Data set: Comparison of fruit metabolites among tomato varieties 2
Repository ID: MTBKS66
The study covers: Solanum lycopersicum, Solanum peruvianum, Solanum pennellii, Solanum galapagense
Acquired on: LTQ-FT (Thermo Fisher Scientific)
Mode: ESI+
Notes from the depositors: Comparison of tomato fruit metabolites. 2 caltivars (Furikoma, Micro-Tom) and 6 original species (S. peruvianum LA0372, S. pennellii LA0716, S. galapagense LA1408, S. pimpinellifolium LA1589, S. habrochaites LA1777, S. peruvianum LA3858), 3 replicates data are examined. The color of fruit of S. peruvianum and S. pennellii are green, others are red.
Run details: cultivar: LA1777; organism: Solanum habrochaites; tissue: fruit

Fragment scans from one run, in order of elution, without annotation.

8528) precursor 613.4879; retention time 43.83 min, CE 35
[
595.415: 999
521.473: 419
539.420: 274
503.438: 201
448.289: 139
335.272: 117
557.524: 116
337.393: 110
489.441: 103
529.461: 80
543.445: 78
517.514: 72
577.577: 71
515.454: 50
333.205: 49
477.472: 46
339.299: 46
355.385: 44
487.512: 41
451.338: 39
475.475: 38
531.477: 38
]

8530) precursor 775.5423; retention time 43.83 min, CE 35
[
613.461: 999
739.354: 349
757.448: 308
701.752: 264
753.397: 263
614.126: 225
645.414: 220
507.440: 182
559.752: 179
539.606: 174
611.751: 174
634.244: 165
497.229: 152
752.424: 148
577.122: 136
605.642: 123
695.584: 119
233.026: 119
303.191: 118
543.555: 117
309.294: 115
679.574: 109
]

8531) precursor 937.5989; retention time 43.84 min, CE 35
[
919.440: 999
909.608: 715
891.609: 463
863.155: 440
915.988: 410
775.202: 389
748.377: 335
703.334: 332
647.522: 326
596.046: 288
849.701: 284
627.485: 262
832.490: 185
497.540: 183
893.282: 179
842.628: 173
467.067: 121
848.291: 121
697.856: 100
808.883: 99
352.141: 89
]

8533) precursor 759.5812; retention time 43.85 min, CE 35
[
503.464: 999
502.445: 817
496.218: 379
479.460: 344
478.278: 166
576.677: 147
741.034: 128
575.557: 128
297.350: 110
497.510: 72
]

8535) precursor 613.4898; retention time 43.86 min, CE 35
[
595.411: 999
521.490: 441
539.481: 263
503.526: 188
448.302: 157
489.441: 119
529.462: 99
557.469: 91
337.324: 91
543.407: 84
335.384: 75
397.257: 65
333.345: 58
447.501: 57
517.468: 56
577.408: 53
515.392: 46
355.348: 45
259.280: 45
559.548: 44
491.330: 42
477.419: 41
]

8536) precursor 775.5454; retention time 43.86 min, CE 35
[
613.591: 999
757.378: 361
701.908: 257
543.265: 246
747.450: 240
721.511: 225
739.072: 205
693.506: 189
717.937: 167
506.887: 147
465.173: 136
290.332: 135
497.170: 135
284.788: 131
519.378: 120
611.311: 117
478.433: 105
475.027: 105
495.365: 95
503.015: 93
618.838: 88
473.996: 87
]

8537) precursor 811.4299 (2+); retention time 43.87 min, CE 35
[
736.940: 999
680.222: 436
1165.480: 148
788.294: 129
722.777: 115
666.223: 93
680.878: 90
737.957: 82
1166.466: 71
793.662: 67
1164.461: 66
1222.646: 61
1066.513: 58
788.915: 57
728.020: 37
1065.690: 36
723.469: 34
1221.620: 34
995.372: 31
666.852: 31
]

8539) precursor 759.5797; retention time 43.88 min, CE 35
[
496.280: 999
502.208: 958
503.084: 944
497.699: 480
478.409: 436
575.589: 220
702.602: 209
444.263: 170
445.982: 158
406.409: 86
503.692: 55
]

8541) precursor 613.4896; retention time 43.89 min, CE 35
[
595.533: 999
521.458: 387
539.417: 245
448.162: 213
503.357: 166
489.437: 104
337.333: 102
543.439: 95
335.249: 88
529.355: 75
577.519: 64
557.433: 57
487.379: 54
355.230: 49
309.333: 48
333.250: 47
475.303: 46
473.435: 44
485.439: 43
449.255: 43
531.368: 43
571.415: 42
]

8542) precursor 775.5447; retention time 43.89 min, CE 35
[
613.504: 999
757.544: 644
647.664: 519
645.359: 427
497.233: 371
767.642: 355
569.216: 353
634.403: 326
715.327: 271
478.174: 256
519.476: 235
525.358: 213
677.228: 204
721.341: 195
739.647: 193
758.656: 193
734.105: 177
476.099: 170
521.263: 150
489.432: 139
681.777: 135
621.479: 114
]

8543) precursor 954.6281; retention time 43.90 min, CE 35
[
613.566: 999
362.345: 204
936.874: 189
357.906: 145
697.235: 126
877.334: 120
938.320: 111
699.640: 110
487.515: 104
609.059: 99
557.356: 96
659.400: 95
814.801: 91
624.263: 90
661.296: 90
551.785: 90
905.341: 75
543.347: 71
517.285: 70
888.139: 63
660.476: 60
860.403: 60
]

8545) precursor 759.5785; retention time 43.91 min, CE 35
[
496.373: 999
478.317: 847
502.475: 630
479.363: 528
576.037: 422
503.359: 407
723.151: 363
609.422: 327
520.429: 241
443.173: 158
281.112: 59
497.537: 55
]

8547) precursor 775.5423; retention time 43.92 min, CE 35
[
613.641: 999
533.361: 478
716.019: 379
647.128: 355
353.361: 324
403.477: 310
757.138: 264
731.482: 211
631.635: 211
396.370: 207
520.863: 203
748.432: 179
399.345: 165
457.484: 165
703.621: 145
668.084: 138
580.172: 131
601.358: 120
515.320: 117
595.675: 114
531.620: 104
645.377: 101
]

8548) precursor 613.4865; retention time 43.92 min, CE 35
[
595.405: 999
521.491: 378
448.214: 342
539.562: 234
503.528: 173
335.229: 115
489.436: 108
529.463: 87
543.419: 84
337.275: 77
557.508: 69
333.369: 68
369.382: 58
355.373: 58
577.469: 58
517.507: 53
315.332: 52
501.435: 52
451.388: 49
475.365: 48
323.352: 47
351.372: 47
]

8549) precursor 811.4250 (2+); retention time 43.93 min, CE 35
[
736.775: 999
680.239: 494
737.456: 320
1165.473: 176
680.967: 155
788.342: 152
666.211: 134
722.777: 122
1066.417: 110
793.508: 85
1222.613: 79
1166.459: 76
723.510: 71
789.053: 59
1164.443: 57
802.159: 54
728.131: 46
1065.445: 43
995.476: 37
308.180: 35
794.360: 33
1221.444: 32
]

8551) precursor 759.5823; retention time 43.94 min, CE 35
[
496.338: 999
503.455: 450
502.420: 362
576.650: 345
630.339: 319
497.405: 215
725.859: 177
609.303: 141
305.216: 129
599.650: 106
479.436: 94
478.254: 46
480.405: 31
]

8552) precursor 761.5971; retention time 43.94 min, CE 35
[
505.496: 999
488.424: 687
317.229: 505
496.486: 467
497.491: 416
504.341: 379
576.344: 302
743.299: 246
729.481: 213
485.171: 184
629.609: 162
499.553: 149
395.977: 109
498.524: 106
522.851: 100
478.467: 82
392.078: 75
622.033: 67
584.372: 67
400.188: 51
552.341: 42
659.221: 42
]

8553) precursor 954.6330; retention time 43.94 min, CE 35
[
613.559: 999
698.814: 209
697.248: 196
659.293: 193
699.562: 149
866.146: 109
529.588: 109
688.554: 103
820.615: 95
587.286: 86
491.779: 84
692.089: 80
937.410: 71
757.022: 71
677.270: 71
865.340: 68
786.552: 67
595.355: 65
857.870: 65
487.548: 63
856.574: 59
575.933: 58
]

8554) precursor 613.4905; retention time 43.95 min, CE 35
[
595.452: 999
521.497: 574
448.152: 382
539.394: 321
503.417: 269
337.294: 126
335.288: 108
489.434: 103
577.436: 99
557.482: 97
529.368: 81
543.382: 77
517.431: 73
317.298: 68
333.296: 67
475.421: 67
531.304: 64
491.419: 62
451.396: 56
387.317: 54
429.337: 54
515.362: 54
]

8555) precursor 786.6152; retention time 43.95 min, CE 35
[
502.416: 999
478.349: 986
553.623: 954
503.301: 370
768.186: 341
645.605: 334
668.255: 282
726.382: 278
506.229: 255
732.996: 195
504.410: 180
524.439: 146
657.944: 131
706.158: 106
644.371: 104
263.286: 102
753.875: 100
734.495: 98
540.585: 97
409.121: 91
743.555: 88
479.191: 83
]

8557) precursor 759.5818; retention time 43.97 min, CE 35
[
502.299: 999
478.329: 991
497.658: 950
496.347: 794
503.583: 785
479.474: 757
576.828: 450
339.274: 445
407.422: 294
741.369: 267
575.144: 242
574.241: 233
423.520: 221
419.261: 186
444.431: 151
567.471: 138
]

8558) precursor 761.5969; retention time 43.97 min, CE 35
[
479.353: 999
630.183: 889
496.478: 782
504.464: 716
523.517: 679
505.163: 530
478.450: 509
488.496: 492
659.390: 490
577.348: 291
500.318: 226
570.940: 221
494.789: 209
629.059: 182
499.534: 172
681.252: 169
746.643: 163
317.355: 157
645.307: 154
717.203: 154
431.144: 150
547.247: 138
]

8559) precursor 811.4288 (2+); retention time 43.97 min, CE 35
[
736.961: 999
680.285: 486
788.498: 212
1165.520: 150
722.857: 128
681.052: 112
666.182: 74
1164.467: 71
793.676: 67
1066.469: 62
1222.616: 54
723.605: 48
667.003: 47
737.865: 46
1221.909: 36
801.919: 31
794.543: 31
1223.587: 30
1065.433: 30
]

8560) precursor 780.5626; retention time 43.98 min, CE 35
[
721.297: 999
597.400: 235
]

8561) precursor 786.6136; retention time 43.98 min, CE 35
[
502.358: 999
553.670: 608
478.339: 311
504.429: 218
503.231: 216
524.266: 215
645.488: 213
554.450: 161
658.023: 149
668.638: 121
750.216: 92
506.466: 85
479.057: 81
768.417: 66
480.124: 54
575.453: 52
740.778: 51
716.478: 49
758.444: 48
601.219: 45
727.359: 44
651.426: 43
]

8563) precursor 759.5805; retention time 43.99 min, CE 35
[
496.266: 999
478.325: 624
503.394: 480
502.315: 420
521.182: 367
575.467: 338
520.264: 313
736.232: 225
497.062: 206
573.481: 188
421.939: 140
455.094: 127
535.303: 123
479.138: 101
313.681: 67
341.877: 56
]

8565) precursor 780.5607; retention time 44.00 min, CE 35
[
721.410: 999
597.378: 280
575.594: 32
]

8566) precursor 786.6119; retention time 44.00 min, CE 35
[
502.338: 999
553.823: 705
503.511: 351
504.402: 279
478.382: 249
645.771: 205
657.419: 164
645.122: 152
524.317: 143
506.495: 124
727.544: 107
658.336: 97
725.438: 92
529.455: 91
530.151: 82
768.211: 73
479.273: 72
443.027: 60
752.236: 58
501.313: 52
726.746: 51
575.366: 50
]

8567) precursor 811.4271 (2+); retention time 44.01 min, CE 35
[
736.937: 999
680.234: 390
788.377: 142
1165.522: 137
722.994: 126
680.969: 99
794.047: 91
666.190: 89
1164.544: 66
1222.589: 60
1166.563: 55
789.038: 54
737.981: 43
1066.520: 43
1221.756: 40
802.192: 33
727.854: 33
]

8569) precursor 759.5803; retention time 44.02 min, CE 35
[
503.279: 999
496.372: 987
479.390: 596
587.793: 575
502.249: 568
576.570: 260
443.354: 163
485.352: 154
520.574: 134
497.167: 96
367.284: 87
478.378: 80
]

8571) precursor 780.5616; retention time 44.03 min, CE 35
[
721.277: 999
597.541: 269
575.471: 31
]

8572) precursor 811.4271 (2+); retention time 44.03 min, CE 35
[
736.796: 999
680.227: 506
737.478: 384
788.379: 207
1165.506: 175
680.980: 140
722.879: 130
666.595: 127
793.607: 116
1164.529: 96
1066.515: 87
1222.532: 80
1166.478: 72
789.022: 64
665.991: 63
723.542: 48
728.563: 42
995.352: 41
802.145: 40
1221.563: 37
308.199: 36
794.523: 34
]

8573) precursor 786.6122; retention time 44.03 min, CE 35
[
502.461: 999
553.680: 819
503.351: 425
657.761: 407
554.497: 357
504.423: 218
768.445: 169
478.404: 150
658.969: 89
500.450: 85
727.454: 77
396.283: 71
506.485: 71
524.457: 68
631.511: 64
307.335: 60
487.129: 59
589.463: 50
516.521: 49
742.519: 49
522.192: 47
603.511: 47
]

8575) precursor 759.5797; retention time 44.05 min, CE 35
[
496.415: 999
479.418: 961
503.266: 942
502.447: 618
575.430: 439
576.131: 315
478.481: 312
553.069: 158
497.195: 117
520.141: 113
509.289: 85
477.814: 80
367.309: 59
481.542: 58
]

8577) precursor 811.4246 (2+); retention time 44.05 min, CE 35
[
736.950: 999
680.470: 374
788.483: 185
666.232: 142
1165.521: 140
723.051: 139
1164.558: 83
679.799: 74
1222.576: 71
793.618: 69
1066.454: 68
728.141: 45
666.966: 43
1166.615: 42
1221.651: 38
737.900: 33
1065.387: 31
995.472: 31
]

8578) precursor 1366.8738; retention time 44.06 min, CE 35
[
989.394: 999
1057.228: 373
1322.541: 355
]

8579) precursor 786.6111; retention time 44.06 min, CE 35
[
502.348: 999
553.602: 630
504.323: 309
478.220: 308
503.275: 247
524.467: 149
646.207: 147
658.476: 145
644.629: 125
657.840: 121
668.484: 120
549.824: 95
506.456: 86
479.500: 81
688.225: 76
645.498: 59
554.376: 57
575.535: 54
727.378: 52
768.121: 51
520.652: 51
443.439: 41
]

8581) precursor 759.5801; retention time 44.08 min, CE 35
[
503.475: 999
630.733: 513
478.535: 371
496.398: 283
502.091: 275
502.692: 253
525.321: 184
479.541: 164
520.033: 148
504.218: 141
712.913: 49
444.180: 45
]

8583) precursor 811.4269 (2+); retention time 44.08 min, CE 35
[
736.732: 999
680.240: 546
737.594: 429
1165.597: 210
788.485: 204
681.016: 155
723.131: 153
666.550: 134
1164.633: 113
1066.392: 107
794.129: 95
1222.499: 94
793.291: 60
727.961: 56
1166.603: 50
1065.370: 49
722.447: 48
802.136: 41
665.815: 39
1221.489: 37
995.372: 30
]

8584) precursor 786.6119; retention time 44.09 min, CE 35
[
502.241: 999
553.568: 866
668.458: 529
503.293: 517
478.406: 277
506.147: 213
645.744: 206
504.364: 205
754.335: 197
767.850: 149
768.573: 122
554.236: 117
532.643: 109
657.350: 98
740.434: 94
745.772: 93
558.532: 91
627.108: 90
750.148: 90
524.481: 81
655.935: 77
575.501: 72
]

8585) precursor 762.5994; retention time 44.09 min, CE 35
[
488.666: 999
505.396: 681
498.340: 589
497.438: 507
501.276: 442
524.597: 342
622.366: 337
475.497: 312
482.296: 301
621.418: 287
367.158: 270
703.346: 239
317.150: 233
506.074: 204
628.210: 197
533.184: 192
347.320: 187
413.332: 185
704.479: 170
632.009: 148
665.557: 142
744.437: 119
]

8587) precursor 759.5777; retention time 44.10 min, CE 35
[
503.488: 999
496.353: 866
497.229: 628
502.411: 577
576.365: 395
478.364: 280
587.347: 274
444.310: 211
525.308: 164
455.529: 157
479.719: 71
]

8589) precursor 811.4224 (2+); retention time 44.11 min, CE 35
[
736.939: 999
680.273: 480
788.289: 146
1165.467: 126
681.014: 99
666.214: 94
722.750: 92
1164.550: 79
793.666: 67
1066.385: 66
728.151: 61
1222.553: 59
1166.501: 52
789.033: 42
1065.539: 41
802.153: 40
995.452: 39
666.972: 36
1221.653: 35
737.930: 30
]

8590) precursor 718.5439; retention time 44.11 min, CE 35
[
577.423: 999
]

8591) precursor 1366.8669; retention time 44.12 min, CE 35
[
1086.455: 999
1111.062: 831
1348.534: 500
1133.632: 483
603.666: 241
]

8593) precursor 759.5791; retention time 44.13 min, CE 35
[
502.378: 999
496.249: 799
478.301: 482
497.282: 361
504.489: 312
503.297: 310
577.849: 260
479.722: 233
518.234: 216
521.225: 192
419.681: 149
465.192: 146
576.805: 132
509.518: 115
661.837: 114
575.655: 101
]

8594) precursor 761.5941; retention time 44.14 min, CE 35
[
505.596: 999
496.169: 909
576.500: 599
504.451: 473
577.444: 369
389.406: 283
479.297: 283
361.414: 270
742.976: 268
497.819: 230
548.106: 220
497.151: 216
522.730: 187
527.172: 164
333.310: 153
619.408: 132
503.425: 123
297.210: 113
409.460: 108
483.216: 81
455.284: 79
478.314: 34
]

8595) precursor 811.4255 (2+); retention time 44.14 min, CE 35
[
737.205: 999
680.385: 639
736.595: 299
788.691: 219
1165.475: 173
666.206: 130
722.785: 112
1066.413: 101
793.580: 96
1164.455: 87
728.133: 77
1222.491: 69
1166.517: 60
666.991: 51
802.259: 50
681.421: 42
]

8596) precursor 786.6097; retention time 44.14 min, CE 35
[
502.338: 999
553.495: 889
504.485: 363
668.321: 323
768.307: 240
478.255: 208
503.428: 181
506.440: 172
657.808: 168
645.565: 167
772.068: 163
575.671: 110
554.223: 104
524.204: 101
725.469: 100
601.468: 81
488.976: 74
547.741: 72
754.424: 54
723.914: 49
750.331: 42
311.285: 42
]

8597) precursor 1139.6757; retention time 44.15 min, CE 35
[
1081.517: 999
1121.561: 400
1082.489: 41
1010.479: 36
]

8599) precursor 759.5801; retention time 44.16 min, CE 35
[
496.383: 999
497.404: 688
478.322: 622
502.341: 388
479.353: 358
442.190: 267
503.412: 195
576.574: 137
613.439: 118
520.312: 115
631.192: 114
536.448: 107
464.942: 82
419.460: 82
]

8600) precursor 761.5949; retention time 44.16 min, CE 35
[
496.482: 999
478.455: 807
504.297: 690
737.925: 617
479.451: 528
505.525: 516
537.113: 429
604.706: 391
369.259: 348
576.310: 333
578.269: 315
445.109: 309
249.148: 255
445.727: 253
561.223: 247
476.861: 229
229.276: 201
497.237: 177
344.368: 162
480.359: 160
432.356: 156
446.386: 153
]

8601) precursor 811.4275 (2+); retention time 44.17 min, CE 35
[
737.018: 999
680.493: 510
788.325: 184
1165.526: 183
736.360: 173
722.998: 163
666.353: 159
679.839: 106
1222.524: 84
1164.475: 76
793.651: 74
1066.481: 72
1166.534: 55
789.093: 54
737.971: 49
995.463: 38
728.529: 35
1065.453: 33
727.855: 31
308.302: 30
681.436: 30
]

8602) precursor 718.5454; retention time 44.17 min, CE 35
[
577.401: 999
]

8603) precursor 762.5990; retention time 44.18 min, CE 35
[
621.388: 999
634.775: 894
305.094: 876
309.121: 748
744.530: 629
496.462: 508
710.095: 459
483.270: 452
506.236: 452
745.617: 436
536.474: 394
503.383: 377
505.236: 344
331.108: 304
615.259: 271
500.460: 262
334.415: 260
730.686: 250
663.628: 249
478.349: 238
608.606: 226
641.169: 217
]

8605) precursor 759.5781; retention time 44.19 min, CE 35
[
496.339: 999
479.369: 652
497.219: 582
502.538: 396
478.414: 343
503.545: 290
499.505: 264
493.350: 226
443.317: 219
520.298: 176
618.332: 62
]

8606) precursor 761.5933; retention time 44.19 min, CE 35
[
478.369: 999
505.177: 805
463.838: 722
743.426: 670
496.440: 628
479.532: 329
498.834: 296
527.516: 289
497.449: 226
488.849: 208
578.488: 203
575.745: 202
503.505: 196
462.987: 188
620.526: 161
342.999: 148
576.650: 148
445.849: 102
577.592: 97
539.448: 97
683.695: 85
424.920: 79
]

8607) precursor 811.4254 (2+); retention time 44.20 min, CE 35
[
736.784: 999
680.262: 512
737.479: 338
1165.505: 214
788.333: 151
680.959: 143
666.297: 123
722.814: 122
793.601: 112
789.120: 85
1222.534: 83
1164.465: 79
1066.486: 78
723.544: 55
1166.535: 55
802.116: 54
1065.408: 43
728.030: 42
1221.562: 39
995.428: 39
]

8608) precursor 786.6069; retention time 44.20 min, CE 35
[
502.394: 999
645.362: 591
478.389: 390
553.624: 320
657.669: 320
554.290: 287
668.329: 217
754.425: 159
767.502: 147
504.137: 128
503.403: 120
768.445: 115
529.292: 109
505.318: 104
613.527: 95
656.552: 83
740.320: 79
499.088: 77
658.627: 77
572.898: 65
732.316: 60
479.304: 59
]

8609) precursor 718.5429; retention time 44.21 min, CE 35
[
577.434: 999
]

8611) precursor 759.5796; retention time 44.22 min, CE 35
[
496.262: 999
503.293: 788
657.250: 474
497.186: 470
502.087: 468
618.719: 345
479.358: 312
609.938: 291
736.607: 197
478.501: 127
576.465: 110
727.144: 105
465.357: 88
574.492: 87
587.592: 66
609.198: 49
723.259: 49
]

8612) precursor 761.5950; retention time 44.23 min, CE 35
[
504.448: 999
505.344: 636
680.348: 313
496.326: 241
497.594: 212
484.335: 177
736.318: 175
478.426: 150
599.702: 139
523.185: 138
576.687: 120
377.054: 115
447.091: 109
721.519: 89
453.460: 76
519.401: 55
499.370: 54
741.381: 49
440.946: 46
746.736: 43
576.067: 40
481.040: 40
]

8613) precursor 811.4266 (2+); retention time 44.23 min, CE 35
[
736.780: 999
680.221: 475
737.380: 259
788.302: 186
1165.479: 163
793.688: 144
681.015: 143
666.187: 108
722.733: 95
1164.573: 92
789.153: 88
737.996: 73
1222.524: 66
723.409: 62
728.082: 61
1166.614: 59
666.879: 56
1066.513: 56
995.327: 54
802.193: 39
1065.478: 39
1067.359: 36
]
